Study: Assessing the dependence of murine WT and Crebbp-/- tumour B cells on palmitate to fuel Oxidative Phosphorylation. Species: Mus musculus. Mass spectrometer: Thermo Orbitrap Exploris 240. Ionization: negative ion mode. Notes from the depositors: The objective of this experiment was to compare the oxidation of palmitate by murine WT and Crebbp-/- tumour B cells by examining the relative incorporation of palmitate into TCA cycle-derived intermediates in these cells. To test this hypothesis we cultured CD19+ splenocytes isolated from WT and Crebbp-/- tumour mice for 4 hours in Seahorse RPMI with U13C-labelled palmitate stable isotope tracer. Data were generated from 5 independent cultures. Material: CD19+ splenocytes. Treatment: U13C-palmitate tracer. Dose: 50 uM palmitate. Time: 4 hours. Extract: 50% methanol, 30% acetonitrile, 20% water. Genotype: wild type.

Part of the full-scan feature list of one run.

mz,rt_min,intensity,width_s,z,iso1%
166.058,5.73,6.3e4,53,-,-
166.060,5.73,4.5e4,11,-,-
130.023,5.73,3.5e4,81,-,-
203.056,5.73,3.3e4,85,-,-
284.024,5.73,3.2e4,87,-,-
80.917,5.74,3.7e5,5,-,-
116.072,5.74,6.0e4,26,-,-
298.087,5.76,2.6e5,14,-,-
74.025,5.76,1.1e5,42,-,-
155.947,5.76,4.0e4,49,-,-
78.919,5.77,6.6e5,5,-,-
123.116,5.77,8.6e4,13,-,-
166.050,5.77,5.9e4,25,-,-
217.108,5.77,3.2e4,110,-,-
106.041,5.79,1.1e5,7,-,-
165.019,5.80,3.1e5,107,-,-
166.050,5.80,6.6e4,32,-,-
165.058,5.82,1.0e5,14,-,-
461.129,5.85,9.4e4,15,-,-
96.985,5.85,3.7e4,135,-,-
272.944,5.86,5.9e5,16,-,-
142.917,5.86,2.3e5,14,-,-
463.127,5.86,9.0e4,15,-,-
200.023,5.86,5.2e4,15,-,-
224.763,5.86,4.9e4,15,-,-
269.961,5.86,4.9e4,17,-,-
292.005,5.88,1.5e5,13,-,-
140.919,5.90,2.2e5,15,-,-
290.007,5.90,1.4e5,15,-,-
253.884,5.90,9.6e4,16,-,-
256.879,5.90,6.0e4,16,-,-
334.856,5.90,3.3e4,11,-,-
270.946,5.91,6.1e5,16,1,8
330.861,5.91,2.6e5,16,1,15
255.882,5.91,9.7e4,16,-,-
290.029,5.91,8.9e4,89,-,-
222.765,5.91,6.8e4,16,-,-
252.935,5.91,6.2e4,15,-,-
271.960,5.91,4.0e4,15,-,-
633.260,5.91,3.3e4,94,-,-
165.058,5.93,1.0e5,15,-,-
366.035,5.94,7.9e4,98,-,-
399.124,5.94,5.8e4,85,-,-
254.933,5.94,5.5e4,14,-,-
273.947,5.94,4.3e4,17,-,-
527.133,5.94,4.0e4,82,-,-
332.065,5.94,3.4e4,18,-,-
151.061,5.97,8.8e4,10,-,-
333.012,5.97,4.4e4,10,-,-
106.041,5.99,1.4e5,6,-,-
312.011,5.99,7.2e4,74,-,-
91.030,5.99,3.3e4,14,-,-
206.047,6.00,4.9e5,209,-,-
166.059,6.00,4.9e4,17,-,-
250.037,6.02,1.7e5,209,-,-
174.955,6.02,1.0e5,74,-,-
118.051,6.02,6.2e4,78,-,-
166.051,6.02,4.9e4,13,-,-
288.021,6.04,7.4e4,7,-,-
325.144,6.04,6.8e4,7,-,-
137.987,6.04,3.4e4,57,-,-
114.056,6.05,4.1e5,10,-,-
194.940,6.05,5.7e4,45,-,-
116.929,6.07,2.2e5,5,-,-
235.954,6.07,1.8e5,61,-,-
90.971,6.07,9.0e4,19,-,-
86.000,6.07,6.1e4,3,-,-
166.023,6.10,3.5e4,76,-,-
224.013,6.13,3.0e5,7,-,-
226.010,6.13,7.7e4,5,-,-
435.101,6.13,7.5e4,6,-,-
264.005,6.13,4.8e4,6,-,-
179.035,6.13,4.5e4,63,-,-
316.880,6.13,3.8e4,6,-,-
199.805,6.14,6.5e5,4,-,-
183.082,6.14,3.4e5,5,-,-
170.833,6.14,9.1e4,12,-,-
172.830,6.14,5.3e4,12,-,-
281.151,6.14,4.2e4,20,-,-
229.001,6.14,3.7e4,18,-,-
227.057,6.14,3.3e4,14,-,-
171.832,6.16,7.9e4,7,-,-
191.035,6.16,4.7e4,66,-,-
74.962,6.16,4.4e4,18,-,-
281.972,6.16,3.5e4,5,-,-
168.836,6.18,6.4e4,11,-,-
523.996,6.18,4.4e4,8,-,-
189.004,6.18,4.0e4,11,-,-
390.981,6.18,3.9e4,95,-,-
175.061,6.18,3.6e4,35,-,-
208.986,6.19,3.5e5,16,-,-
169.834,6.19,2.2e5,14,-,-
184.062,6.19,1.6e5,91,-,-
140.072,6.19,1.2e5,91,-,-
165.058,6.19,9.5e4,29,-,-
308.057,6.19,9.5e4,74,-,-
111.009,6.19,8.5e4,65,-,-
270.898,6.19,7.1e4,12,-,-
329.124,6.19,6.1e4,19,-,-
542.007,6.19,5.9e4,9,-,-
